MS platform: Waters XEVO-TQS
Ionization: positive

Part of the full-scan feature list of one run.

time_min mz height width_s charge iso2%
6.30 788.921 1.3e8 6 - -
6.30 788.985 1.3e8 6 - -
6.30 787.897 1.3e8 6 - -
6.30 789.241 1.3e8 6 - -
6.30 788.217 1.3e8 14 - -
6.30 789.305 1.3e8 6 - -
6.30 789.369 1.3e8 6 - -
6.37 144.888 1.3e8 124 - -
6.41 144.760 1.3e8 98 - -
6.41 144.696 1.3e8 98 - -
6.41 144.632 1.3e8 96 - -
6.41 144.568 1.3e8 94 - -
6.41 144.824 1.3e8 98 - -
6.41 145.144 1.3e8 98 - -
6.41 145.080 1.3e8 124 - -
6.41 144.952 1.3e8 194 - -
6.41 145.016 1.3e8 124 - -
6.41 145.208 1.3e8 96 - -
6.44 144.504 1.3e8 75 - -
6.44 146.937 1.3e8 22 - -
6.44 146.745 1.3e8 22 - -
6.44 145.336 1.3e8 22 - -
6.44 145.272 1.3e8 77 - -
6.54 758.449 1.3e8 208 - -
6.58 758.705 1.3e8 198 - -
6.58 288.518 1.3e8 10 - -
6.58 758.064 1.3e8 196 - -
6.58 758.128 1.3e8 196 - -
6.58 758.192 1.3e8 198 - -
6.58 758.257 1.3e8 198 - -
6.58 758.321 1.3e8 198 - -
6.58 758.384 1.3e8 208 - -
6.58 758.513 1.3e8 208 - -
6.58 758.577 1.3e8 198 - -
6.58 758.641 1.3e8 198 - -
6.61 288.197 1.3e8 10 - -
6.61 288.133 1.3e8 10 - -
6.61 288.069 1.3e8 10 - -
6.61 288.005 1.3e8 10 - -
6.61 287.941 1.3e8 10 - -
6.61 287.877 1.3e8 10 - -
6.61 287.813 1.3e8 10 - -
6.61 288.261 1.3e8 10 - -
6.61 288.646 1.3e8 8 - -
6.61 288.582 1.3e8 10 - -
6.61 288.453 1.3e8 10 - -
6.61 288.389 1.3e8 10 - -
6.61 288.325 1.3e8 10 - -
6.64 758.769 1.3e8 196 - -
6.64 758.833 1.3e8 192 - -
6.64 758.961 1.3e8 194 - -
6.64 759.025 1.3e8 192 - -
6.64 759.089 1.3e8 192 - -
6.64 655.186 1.3e8 18 - -
6.64 358.886 1.3e8 139 - -
6.64 358.822 1.3e8 139 - -
6.64 358.630 1.3e8 114 - -
6.64 358.950 1.3e8 141 - -
6.64 656.530 1.3e8 20 - -
6.64 656.594 1.3e8 22 - -
6.64 656.658 1.3e8 24 - -
6.64 656.722 1.3e8 24 - -
6.64 656.786 1.3e8 27 - -
6.64 656.850 1.3e8 27 - -
6.64 657.042 1.3e8 20 - -
6.64 657.106 1.3e8 24 - -
6.64 657.170 1.3e8 18 - -
6.64 657.234 1.3e8 14 - -
6.64 359.206 1.3e8 112 - -
6.64 359.078 1.3e8 114 - -
6.64 359.014 1.3e8 139 - -
6.68 758.897 1.3e8 194 - -
6.68 759.153 1.3e8 192 - -
6.68 759.217 1.3e8 192 - -
6.68 759.281 1.3e8 190 - -
6.68 759.345 1.3e8 190 - -
6.68 758.000 1.3e8 194 - -
6.68 358.374 1.3e8 100 - -
6.71 759.409 1.3e8 190 - -
6.71 759.537 1.3e8 188 - -
6.71 759.601 1.3e8 184 - -
6.71 567.926 1.3e8 10 - -
6.71 567.862 1.3e8 10 - -
6.71 567.797 1.3e8 10 - -
6.71 567.990 1.3e8 10 - -
6.71 568.886 1.3e8 10 - -
6.71 568.822 1.3e8 10 - -
6.71 568.758 1.3e8 10 - -
6.71 568.694 1.3e8 10 - -
6.71 568.630 1.3e8 10 - -
6.71 568.566 1.3e8 10 - -
6.71 568.502 1.3e8 10 - -
6.71 568.438 1.3e8 10 - -
6.71 568.374 1.3e8 14 - -
6.71 568.310 1.3e8 16 - -
6.71 568.246 1.3e8 14 - -
6.71 568.182 1.3e8 10 - -
6.71 568.118 1.3e8 14 - -
6.71 568.054 1.3e8 14 - -
6.75 759.473 1.3e8 190 - -
